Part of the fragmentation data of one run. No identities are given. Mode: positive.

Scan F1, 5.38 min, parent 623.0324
[123.0787]=61,
[137.0565]=60,
[193.0846]=73,
[237.1091]=67,
[289.9418]=78,
[331.9515]=103,
[349.9644]=54,
[353.9551]=54,
[393.9691]=116,
[413.9780]=115,
[415.9697]=99,
[455.9869]=182,
[475.9936]=165,
[477.9895]=311,
[540.0062]=775,
[541.0096]=58,
[558.0186]=206,
[623.0332]=1000

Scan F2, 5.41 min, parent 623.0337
[123.0425]=49,
[123.0795]=78,
[137.0571]=52,
[209.0784]=66,
[289.9402]=80,
[329.9587]=48,
[331.9507]=62,
[354.9470]=48,
[393.9701]=139,
[413.9753]=148,
[415.9728]=93,
[455.9865]=162,
[475.9920]=193,
[477.9908]=260,
[540.0048]=780,
[541.0114]=90,
[558.0164]=232,
[623.0312]=1000

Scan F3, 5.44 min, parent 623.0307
[137.0554]=52,
[251.1251]=38,
[289.9449]=64,
[329.9601]=41,
[331.9529]=68,
[351.9591]=101,
[353.9609]=41,
[383.2223]=147,
[393.9695]=151,
[413.9757]=113,
[415.9722]=64,
[455.9881]=158,
[475.9931]=128,
[477.9894]=287,
[540.0060]=776,
[541.0090]=95,
[558.0162]=257,
[623.0314]=1000

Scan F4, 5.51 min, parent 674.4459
[97.0650]=70,
[113.0587]=80,
[123.0402]=152,
[123.0791]=121,
[137.0578]=95,
[165.0889]=90,
[181.0838]=106,
[195.0992]=91,
[209.0764]=141,
[237.1086]=99,
[253.1428]=76,
[255.1199]=95,
[292.2285]=75,
[295.1169]=97,
[383.2151]=78,
[603.4087]=150,
[604.4210]=70,
[674.4461]=1000

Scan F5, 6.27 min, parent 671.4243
[123.0423]=118,
[123.0811]=75,
[137.0565]=70,
[181.0833]=78,
[195.0994]=74,
[197.0790]=68,
[209.0797]=75,
[237.1104]=62,
[251.1253]=56,
[253.1055]=60,
[255.1253]=63,
[313.1599]=58,
[329.1591]=73,
[360.2141]=537,
[361.2157]=82,
[407.2411]=523,
[408.2437]=151,
[671.4246]=1000

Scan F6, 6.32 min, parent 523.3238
[123.0418]=22,
[465.2466]=115,
[466.2457]=39,
[521.3086]=1000,
[523.3226]=91

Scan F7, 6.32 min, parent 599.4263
[123.0415]=159,
[137.0566]=145,
[181.0827]=223,
[195.0994]=228,
[230.1177]=457,
[237.1092]=174,
[255.1216]=153,
[276.1226]=353,
[295.1518]=134,
[302.1044]=229,
[322.1290]=142,
[329.1560]=219,
[376.1737]=136,
[428.2384]=142,
[472.2309]=131,
[502.3098]=138,
[546.3044]=1000,
[547.3069]=206

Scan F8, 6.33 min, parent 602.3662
[123.0412]=20,
[181.0839]=23,
[197.0783]=17,
[209.0785]=31,
[237.0919]=20,
[251.1062]=23,
[255.1179]=23,
[279.0996]=17,
[329.1550]=25,
[341.1549]=16,
[353.1737]=28,
[428.2409]=14,
[472.2267]=15,
[543.3767]=14,
[546.3044]=113,
[547.3083]=36,
[548.3132]=17,
[602.3668]=1000

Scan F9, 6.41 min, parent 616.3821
[123.0405]=129,
[123.0793]=47,
[181.0836]=94,
[195.1002]=58,
[197.0784]=48,
[209.0763]=49,
[237.1068]=49,
[255.1182]=55,
[295.1530]=67,
[311.1426]=56,
[329.1583]=78,
[336.1458]=59,
[341.1608]=63,
[369.1782]=55,
[560.3219]=98,
[562.3394]=184,
[563.3427]=51,
[616.3831]=1000

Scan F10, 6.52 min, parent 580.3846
[202.1220]=43,
[228.1018]=51,
[246.1127]=42,
[274.1071]=62,
[276.1959]=46,
[302.1756]=265,
[330.1705]=137,
[348.1803]=139,
[362.2327]=133,
[376.2482]=83,
[404.2435]=271,
[405.2487]=72,
[422.2538]=53,
[478.3163]=208,
[479.3185]=61,
[506.3145]=50,
[524.3206]=88,
[580.3854]=1000

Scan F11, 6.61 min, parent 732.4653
[123.0400]=7,
[137.0577]=6,
[181.0846]=5,
[193.0815]=5,
[197.0777]=7,
[255.1199]=8,
[674.3916]=5,
[676.4014]=45,
[677.4075]=24,
[730.4495]=96,
[732.4661]=1000

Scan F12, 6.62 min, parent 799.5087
[123.0411]=100,
[123.0788]=34,
[151.0721]=38,
[181.0813]=58,
[184.0737]=107,
[193.0846]=41,
[195.0990]=40,
[197.0776]=41,
[209.0782]=41,
[237.1085]=42,
[385.1816]=39,
[407.2419]=352,
[408.2443]=90,
[488.2993]=350,
[489.3051]=83,
[663.4102]=119,
[664.4094]=49,
[799.5079]=1000

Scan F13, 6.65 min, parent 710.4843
[256.1329]=235,
[284.1277]=766,
[286.1434]=471,
[302.1385]=747,
[312.1228]=267,
[330.1344]=1000,
[332.1483]=184,
[348.1444]=598,
[358.1300]=282,
[358.2010]=330,
[374.1249]=346,
[376.1409]=781,
[377.1434]=181,
[386.1978]=637,
[387.1992]=193,
[394.1499]=218,
[404.2081]=273,
[430.1881]=192

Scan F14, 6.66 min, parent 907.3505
[123.0404]=35,
[183.0611]=15,
[195.0975]=19,
[209.0799]=18,
[211.0947]=19,
[223.0948]=23,
[237.1129]=15,
[255.1169]=18,
[323.1484]=15,
[407.2451]=17,
[471.2217]=16,
[563.3580]=17,
[649.3892]=15,
[651.4058]=68,
[652.4066]=17,
[887.3766]=20,
[904.5545]=22,
[907.3505]=1000

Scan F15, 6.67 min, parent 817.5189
[123.0405]=67,
[137.0566]=73,
[181.0843]=65,
[193.0819]=31,
[195.0996]=35,
[197.0787]=63,
[209.0783]=38,
[211.0941]=36,
[251.1277]=39,
[253.1072]=49,
[255.1207]=33,
[381.1855]=31,
[385.1839]=34,
[415.1943]=32,
[437.2169]=31,
[761.4513]=39,
[815.5386]=31,
[817.5187]=1000

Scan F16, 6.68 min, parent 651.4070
[122.0952]=15,
[123.0412]=26,
[123.0798]=14,
[137.0575]=13,
[195.0999]=15,
[223.0934]=27,
[237.1090]=13,
[279.1561]=29,
[295.1509]=26,
[313.1645]=14,
[329.1520]=13,
[521.2737]=15,
[593.3308]=39,
[594.3304]=14,
[595.3459]=61,
[596.3522]=17,
[649.3933]=362,
[651.4084]=1000

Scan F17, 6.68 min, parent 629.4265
[123.0413]=593,
[137.0561]=389,
[181.0820]=253,
[197.0766]=252,
[203.0705]=778,
[209.0778]=293,
[221.1155]=276,
[237.1104]=295,
[253.1053]=271,
[255.1204]=428,
[277.1417]=1000,
[293.0681]=309,
[295.1519]=278,
[305.1413]=402,
[313.1619]=366,
[323.1465]=370,
[329.1607]=509,
[379.2128]=396

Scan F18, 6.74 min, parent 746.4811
[123.0407]=25,
[137.0560]=16,
[209.0779]=13,
[255.1194]=25,
[295.1509]=13,
[453.1939]=16,
[685.4821]=13,
[688.4021]=37,
[690.4171]=51,
[691.4157]=18,
[744.4657]=594,
[746.4811]=1000

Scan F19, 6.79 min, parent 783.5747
[123.0409]=22,
[184.0731]=58,
[301.1418]=70,
[391.2817]=20,
[393.2976]=1000,
[394.3009]=234,
[395.3067]=38,
[413.2660]=621,
[414.2699]=137,
[415.2752]=21

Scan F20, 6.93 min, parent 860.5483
[123.0412]=6,
[804.4848]=24,
[805.4922]=11,
[858.5339]=68,
[860.5494]=1000

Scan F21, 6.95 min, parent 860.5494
[802.4709]=7,
[804.4858]=26,
[805.4902]=11,
[858.5332]=145,
[860.5497]=1000

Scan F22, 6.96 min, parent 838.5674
[328.1547]=115,
[338.1375]=187,
[356.1494]=403,
[374.1604]=238,
[384.1436]=469,
[385.1455]=117,
[402.1546]=1000,
[403.1575]=187,
[412.2113]=144,
[420.1658]=315,
[430.1504]=158,
[440.2071]=196,
[448.1606]=356,
[458.2170]=459,
[459.2211]=145,
[504.2223]=243,
[514.2804]=369,
[532.2902]=125

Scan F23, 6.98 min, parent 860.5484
[123.0423]=13,
[195.0982]=13,
[209.0789]=20,
[211.0941]=14,
[253.1053]=14,
[255.1198]=13,
[415.1753]=47,
[471.2390]=31,
[472.2377]=13,
[527.3006]=45,
[528.3085]=17,
[563.2246]=13,
[581.2382]=15,
[802.4763]=28,
[804.4848]=31,
[805.4853]=17,
[858.5339]=572,
[860.5475]=1000

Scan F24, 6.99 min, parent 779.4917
[123.0410]=16,
[181.0842]=11,
[197.0798]=17,
[209.0781]=9,
[223.0930]=9,
[251.1274]=9,
[255.1202]=18,
[295.1197]=11,
[311.1514]=9,
[351.1784]=8,
[381.1873]=9,
[403.1933]=8,
[459.2203]=9,
[721.4104]=19,
[723.4311]=51,
[724.4275]=14,
[777.4747]=265,
[779.4915]=1000

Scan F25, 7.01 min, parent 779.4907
[721.4131]=53,
[722.4174]=34,
[723.4326]=32,
[777.4757]=1000,
[779.4905]=874

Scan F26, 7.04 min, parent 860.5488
[123.0421]=180,
[137.0567]=151,
[181.0825]=184,
[195.0997]=132,
[197.0783]=122,
[237.1093]=158,
[251.1226]=81,
[253.1045]=126,
[255.1182]=117,
[309.1327]=78,
[311.1528]=96,
[369.1880]=114,
[427.2065]=107,
[441.2081]=104,
[443.2264]=104,
[459.2204]=118,
[858.5387]=272,
[860.5490]=1000

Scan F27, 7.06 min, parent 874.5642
[123.0415]=40,
[137.0557]=23,
[181.0839]=18,
[197.0768]=18,
[209.0771]=19,
[816.4888]=29,
[818.5080]=21,
[819.5036]=19,
[872.5497]=823,
[874.5646]=1000

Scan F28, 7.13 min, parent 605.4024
[122.0942]=94,
[123.0417]=164,
[137.0576]=77,
[179.0681]=104,
[181.0831]=92,
[193.0838]=96,
[197.0776]=105,
[207.0666]=118,
[209.0789]=79,
[225.0741]=372,
[321.1316]=96,
[329.1583]=137,
[433.2545]=98,
[493.2791]=172,
[545.3834]=195,
[602.4384]=368,
[603.4473]=249,
[605.4038]=1000

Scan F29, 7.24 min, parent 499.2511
[121.0630]=250,
[122.0967]=339,
[123.0407]=1000,
[123.0810]=345,
[137.0572]=365,
[151.0729]=302,
[163.0732]=263,
[177.0887]=279,
[179.0679]=338,
[181.0825]=621,
[193.0853]=271,
[195.0999]=452,
[197.0771]=459,
[237.1109]=762,
[251.1283]=260,
[255.1212]=589,
[295.1497]=460,
[499.2465]=339

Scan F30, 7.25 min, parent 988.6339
[123.0407]=15,
[195.0981]=8,
[223.0893]=5,
[235.1320]=6,
[237.1108]=9,
[499.2574]=6,
[932.5758]=11,
[933.5779]=10,
[986.6172]=112,
[988.6322]=1000

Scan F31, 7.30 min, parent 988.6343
[123.0422]=25,
[123.0784]=13,
[137.0555]=15,
[181.0832]=9,
[223.0963]=11,
[237.1069]=12,
[255.1201]=12,
[295.1514]=12,
[313.1617]=10,
[325.1596]=12,
[381.1855]=10,
[483.2581]=10,
[555.2732]=9,
[932.5750]=17,
[933.5731]=10,
[986.4800]=10,
[986.6181]=420,
[988.6317]=1000

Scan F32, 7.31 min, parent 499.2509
[121.0614]=228,
[122.0946]=262,
[123.0412]=1000,
[137.0581]=270,
[165.0538]=226,
[179.1037]=232,
[181.0832]=644,
[183.0586]=253,
[193.0829]=324,
[195.0995]=368,
[197.0784]=363,
[235.1293]=272,
[237.1082]=528,
[251.1264]=291,
[253.1060]=324,
[255.1204]=500,
[295.1529]=343,
[499.2511]=309

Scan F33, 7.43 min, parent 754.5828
[123.0401]=90,
[209.0771]=95,
[259.2419]=129,
[276.2689]=1000,
[277.2706]=176,
[280.2627]=485,
[294.2808]=140,
[376.3202]=233,
[394.3327]=139,
[510.5037]=143,
[526.4983]=128,
[538.4969]=276,
[539.5070]=114,
[556.5107]=400,
[557.5109]=146,
[574.5218]=183,
[575.5227]=81,
[736.5797]=113

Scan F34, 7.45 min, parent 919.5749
[123.0417]=8,
[209.0773]=6,
[255.1212]=8,
[267.1199]=5,
[863.5162]=28,
[864.5151]=15,
[919.5743]=1000

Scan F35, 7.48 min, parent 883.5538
[122.0953]=35,
[123.0412]=63,
[137.0576]=71,
[165.0546]=46,
[181.0838]=40,
[193.0823]=44,
[195.0991]=40,
[197.0771]=76,
[209.0775]=33,
[211.0911]=45,
[223.0919]=64,
[255.1185]=60,
[267.1214]=40,
[335.1814]=34,
[351.1805]=33,
[461.2360]=39,
[881.5351]=66,
[883.5528]=1000

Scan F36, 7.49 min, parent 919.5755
[195.1005]=9,
[197.0807]=6,
[266.1536]=5,
[279.1565]=11,
[863.5125]=27,
[864.5204]=12,
[916.6111]=9,
[917.6133]=7,
[919.5765]=1000

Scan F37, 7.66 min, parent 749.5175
[123.0412]=60,
[137.0576]=42,
[195.0988]=45,
[197.0807]=35,
[251.0898]=130,
[253.1028]=35,
[255.1203]=82,
[269.1037]=33,
[329.1564]=45,
[369.1827]=47,
[385.1823]=43,
[387.2027]=79,
[687.4774]=50,
[688.4960]=37,
[693.4604]=33,
[747.4298]=36,
[747.5042]=442,
[749.5186]=1000

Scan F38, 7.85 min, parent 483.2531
[121.0628]=248,
[122.0957]=1000,
[123.0415]=671,
[177.0883]=230,
[179.0681]=242,
[179.1036]=223,
[181.0832]=368,
[195.0992]=277,
[197.0795]=244,
[209.0767]=301,
[221.1149]=208,
[223.0929]=294,
[235.1275]=357,
[237.1091]=424,
[293.1379]=199,
[295.1517]=396,
[353.1904]=229,
[481.2715]=320

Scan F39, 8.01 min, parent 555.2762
[122.0956]=447,
[123.0417]=1000,
[137.0559]=467,
[179.0670]=270,
[179.1021]=282,
[181.0819]=432,
[193.0826]=215,
[195.1013]=304,
[197.0770]=415,
[209.0786]=505,
[223.0939]=301,
[237.1107]=537,
[251.1250]=295,
[267.1217]=276,
[295.1511]=368,
[309.1292]=232,
[311.1468]=288,
[313.1627]=227

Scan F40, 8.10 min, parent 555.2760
[122.0952]=571,
[123.0414]=1000,
[137.0572]=380,
[179.0677]=326,
[181.0842]=615,
[193.0838]=359,
[195.0970]=598,
[197.0774]=376,
[209.0793]=428,
[223.0937]=318,
[235.1290]=450,
[237.1110]=579,
[253.1389]=370,
[255.1198]=308,
[295.1526]=524,
[313.1635]=329,
[553.3044]=300,
[555.2729]=305

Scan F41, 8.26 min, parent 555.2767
[121.0621]=283,
[122.0964]=521,
[123.0418]=988,
[179.0679]=356,
[181.0836]=1000,
[193.0824]=423,
[195.0987]=421,
[197.0780]=472,
[209.0782]=530,
[223.0926]=379,
[237.1087]=663,
[251.1244]=284,
[255.1208]=431,
[295.1156]=352,
[295.1528]=501,
[309.1313]=362,
[311.1476]=454,
[325.1669]=295

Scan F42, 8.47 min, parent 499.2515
[121.0624]=308,
[123.0419]=979,
[124.0456]=304,
[137.0565]=523,
[165.0509]=308,
[179.0668]=429,
[181.0845]=1000,
[183.0622]=364,
[195.0998]=605,
[197.0769]=434,
[209.0790]=383,
[223.0940]=415,
[235.1284]=395,
[237.1097]=661,
[251.1254]=329,
[255.1210]=393,
[295.1507]=400,
[499.2501]=432

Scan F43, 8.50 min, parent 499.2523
[122.0963]=328,
[123.0417]=1000,
[137.0563]=436,
[163.0723]=351,
[165.0509]=328,
[181.0843]=912,
[183.0624]=322,
[195.0987]=572,
[197.0773]=392,
[209.0806]=410,
[221.1169]=358,
[223.0964]=293,
[237.1103]=694,
[251.1245]=440,
[255.1195]=706,
[267.1194]=354,
[309.1339]=343,
[497.2382]=319

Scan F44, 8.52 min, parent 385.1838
[121.0620]=394,
[123.0398]=526,
[137.0562]=201,
[138.0661]=138,
[165.0524]=94,
[179.0668]=141,
[179.1028]=107,
[181.0819]=312,
[183.0634]=492,
[195.0985]=224,
[209.0779]=111,
[225.0741]=119,
[237.1105]=141,
[251.0909]=115,
[253.1088]=152,
[255.1202]=1000,
[311.1507]=114,
[383.2033]=93

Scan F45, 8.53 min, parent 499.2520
[123.0417]=1000,
[137.0558]=462,
[177.0879]=308,
[181.0832]=887,
[183.0633]=544,
[193.0836]=526,
[195.0967]=616,
[197.0796]=622,
[209.0786]=303,
[221.1124]=356,
[223.0960]=543,
[235.1318]=265,
[237.1109]=614,
[251.1259]=299,
[253.1049]=298,
[255.1212]=865,
[295.1518]=433,
[325.1598]=298

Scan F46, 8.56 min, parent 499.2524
[121.0623]=396,
[122.0975]=349,
[123.0414]=887,
[137.0565]=520,
[177.0871]=357,
[179.0668]=520,
[181.0847]=1000,
[195.0987]=789,
[197.0798]=406,
[209.0772]=478,
[237.1101]=760,
[239.0882]=391,
[251.1244]=615,
[253.1393]=352,
[255.1206]=537,
[267.1201]=637,
[295.1527]=404,
[309.1701]=391

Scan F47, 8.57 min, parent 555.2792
[122.0951]=548,
[123.0409]=1000,
[137.0558]=362,
[181.0847]=606,
[193.0836]=398,
[209.0796]=477,
[223.0941]=289,
[237.1138]=509,
[251.1261]=421,
[253.1066]=302,
[255.1187]=274,
[267.1198]=322,
[293.1360]=261,
[295.1535]=445,
[307.1516]=259,
[309.1685]=469,
[552.6357]=248,
[553.2883]=239

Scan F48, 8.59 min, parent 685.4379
[123.0416]=21,
[137.0578]=12,
[181.0841]=14,
[193.0842]=8,
[195.0980]=9,
[197.0794]=9,
[209.0784]=14,
[253.1058]=7,
[255.1214]=13,
[295.1530]=8,
[313.1620]=8,
[329.1594]=15,
[341.1593]=8,
[369.1931]=11,
[383.2087]=7,
[385.1867]=11,
[387.1976]=8,
[685.4385]=1000

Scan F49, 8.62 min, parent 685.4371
[685.4367]=1000

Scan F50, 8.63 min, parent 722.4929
[439.2041]=50,
[495.2662]=266,
[496.2697]=76,
[551.3294]=258,
[552.3328]=99,
[607.3921]=221,
[608.3975]=102,
[609.4030]=24,
[663.4542]=157,
[664.4586]=69,
[685.4364]=1000,
[686.4407]=205

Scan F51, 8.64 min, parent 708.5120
[181.0853]=59,
[197.0814]=69,
[439.2049]=71,
[495.2672]=504,
[496.2704]=198,
[497.2837]=70,
[551.3279]=752,
[552.3334]=311,
[607.3929]=872,
[608.3959]=373,
[609.3971]=89,
[663.4536]=570,
[664.4536]=238,
[669.4645]=253,
[686.4683]=96,
[687.4767]=1000,
[688.4745]=406,
[689.4837]=67

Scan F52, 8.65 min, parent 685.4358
[685.4356]=1000

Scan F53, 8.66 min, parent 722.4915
[439.2037]=24,
[495.2657]=135,
[496.2690]=52,
[551.3293]=166,
[552.3336]=53,
[607.3915]=124,
[608.3958]=61,
[663.4534]=70,
[664.4572]=36,
[685.4352]=1000,
[686.4394]=222

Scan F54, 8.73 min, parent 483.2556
[121.0605]=301,
[122.0955]=876,
[123.0415]=1000,
[137.0566]=295,
[179.0665]=311,
[179.1018]=247,
[181.0831]=317,
[195.0979]=377,
[209.0788]=457,
[221.1157]=299,
[223.0931]=513,
[235.1318]=419,
[237.1110]=605,
[255.1198]=278,
[267.1216]=301,
[295.1548]=521,
[481.2416]=413,
[481.2802]=251

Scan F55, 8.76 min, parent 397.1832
[123.0410]=991,
[137.0555]=395,
[163.0743]=479,
[177.0861]=342,
[179.0682]=329,
[179.1044]=331,
[181.0848]=453,
[193.0855]=637,
[205.0835]=333,
[207.0986]=449,
[209.0781]=1000,
[211.0933]=308,
[223.0945]=594,
[267.1199]=707,
[323.1496]=338,
[395.1704]=312,
[395.2079]=383,
[397.1862]=509

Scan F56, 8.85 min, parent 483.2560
[121.0616]=331,
[122.0950]=1000,
[123.0405]=832,
[137.0563]=432,
[181.0834]=567,
[195.0988]=500,
[209.0771]=510,
[221.1160]=328,
[223.0952]=428,
[235.1302]=498,
[237.1095]=635,
[251.1244]=410,
[253.1422]=328,
[255.1234]=287,
[267.1157]=284,
[295.1510]=667,
[351.1775]=284,
[481.2726]=314

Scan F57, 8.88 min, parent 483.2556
[121.0608]=319,
[122.0960]=609,
[123.0413]=1000,
[137.0570]=436,
[179.0673]=504,
[181.0813]=653,
[197.0796]=364,
[209.0783]=676,
[223.0958]=549,
[235.1293]=407,
[237.1092]=511,
[239.0872]=321,
[251.1234]=358,
[253.1063]=432,
[267.1187]=325,
[293.1385]=321,
[295.1539]=506,
[483.2614]=317

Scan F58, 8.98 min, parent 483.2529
[121.0631]=279,
[122.0965]=558,
[123.0405]=1000,
[137.0572]=529,
[177.0887]=287,
[179.1042]=352,
[181.0835]=858,
[193.0842]=557,
[195.0978]=403,
[197.0775]=316,
[209.0788]=619,
[223.0934]=390,
[237.1064]=605,
[255.1214]=279,
[293.1719]=312,
[295.1537]=394,
[351.1768]=284,
[481.2385]=293

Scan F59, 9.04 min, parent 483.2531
[121.0622]=381,
[122.0968]=333,
[123.0405]=1000,
[137.0564]=508,
[177.0854]=282,
[179.1040]=434,
[181.0828]=651,
[195.0985]=409,
[209.0771]=468,
[223.0943]=388,
[235.1310]=436,
[237.1084]=571,
[251.1250]=346,
[253.1032]=406,
[295.1503]=506,
[351.1772]=313,
[481.2377]=294,
[483.2536]=397

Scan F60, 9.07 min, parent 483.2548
[122.0954]=294,
[123.0410]=1000,
[137.0567]=491,
[177.0873]=329,
[179.0677]=498,
[181.0831]=779,
[193.0826]=360,
[195.0975]=491,
[209.0766]=733,
[221.1170]=355,
[223.0942]=319,
[237.1094]=765,
[255.1207]=474,
[293.1357]=294,
[295.1502]=310,
[351.1772]=361,
[481.2374]=360,
[483.2558]=419

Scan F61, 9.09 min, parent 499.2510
[123.0413]=857,
[137.0574]=527,
[165.0526]=451,
[177.0892]=566,
[179.0669]=351,
[181.0825]=1000,
[193.0833]=383,
[195.0982]=506,
[197.0759]=389,
[209.0764]=289,
[223.0923]=310,
[235.1308]=445,
[237.1101]=779,
[253.1037]=384,
[253.1388]=324,
[255.1197]=832,
[283.1142]=317,
[295.1519]=514

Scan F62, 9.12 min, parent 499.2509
[121.0607]=404,
[123.0417]=1000,
[137.0578]=581,
[177.0890]=323,
[179.0689]=490,
[181.0836]=961,
[195.1001]=626,
[197.0795]=469,
[209.0777]=501,
[223.0945]=489,
[235.1312]=385,
[237.1099]=608,
[251.1253]=369,
[255.1193]=436,
[295.1512]=486,
[309.1680]=329,
[311.1458]=325,
[497.2752]=337

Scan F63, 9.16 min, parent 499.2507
[123.0407]=1000,
[137.0551]=239,
[177.0886]=221,
[179.0680]=341,
[181.0824]=572,
[183.0646]=318,
[193.0835]=346,
[195.0999]=393,
[197.0773]=211,
[209.0786]=300,
[211.0964]=220,
[223.0957]=348,
[237.1104]=546,
[253.1052]=228,
[255.1228]=249,
[295.1511]=304,
[309.1678]=228,
[497.2672]=273

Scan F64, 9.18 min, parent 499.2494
[123.0413]=1000,
[137.0565]=421,
[179.0682]=232,
[181.0835]=780,
[193.0811]=340,
[195.0984]=484,
[209.0782]=230,
[223.0941]=392,
[237.1088]=660,
[251.0882]=207,
[251.1229]=233,
[253.1030]=369,
[255.1201]=413,
[267.1203]=182,
[295.1529]=374,
[309.1675]=279,
[497.2742]=228,
[499.2503]=218

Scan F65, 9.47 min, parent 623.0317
[269.9323]=37,
[331.9506]=73,
[333.9484]=37,
[351.9610]=38,
[352.9466]=37,
[353.9547]=39,
[393.9694]=128,
[395.9699]=40,
[413.9788]=106,
[415.9703]=117,
[455.9862]=157,
[457.9760]=55,
[475.9919]=142,
[477.9892]=285,
[540.0066]=769,
[541.0100]=120,
[558.0182]=276,
[623.0316]=1000

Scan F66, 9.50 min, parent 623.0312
[289.9432]=61,
[331.9554]=98,
[349.9584]=37,
[351.9601]=59,
[353.9572]=45,
[393.9687]=171,
[413.9788]=104,
[415.9724]=114,
[455.9869]=109,
[475.9944]=155,
[477.9895]=265,
[540.0051]=765,
[541.0074]=76,
[558.0160]=245,
[623.0316]=1000

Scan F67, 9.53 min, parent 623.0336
[289.9418]=66,
[331.9507]=80,
[333.9519]=45,
[351.9657]=70,
[393.9709]=181,
[395.9694]=46,
[413.9768]=91,
[415.9781]=101,
[455.9871]=146,
[457.9821]=63,
[475.9911]=192,
[477.9893]=324,
[494.0067]=40,
[540.0059]=787,
[541.0050]=73,
[558.0190]=280,
[623.0325]=1000

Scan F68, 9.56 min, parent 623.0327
[289.9430]=47,
[331.9531]=92,
[351.9601]=57,
[393.9717]=181,
[395.9678]=42,
[413.9768]=132,
[415.9709]=104,
[455.9856]=150,
[457.9828]=56,
[475.9910]=180,
[477.9878]=330,
[478.9903]=48,
[540.0063]=879,
[541.0079]=80,
[558.0151]=247,
[623.0332]=1000

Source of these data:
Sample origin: Acrophialophora levis
MS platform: impact HD
Preparation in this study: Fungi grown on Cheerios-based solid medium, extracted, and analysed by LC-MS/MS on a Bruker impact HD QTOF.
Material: fungal culture extract
Medium: Cheerios-based medium
Project: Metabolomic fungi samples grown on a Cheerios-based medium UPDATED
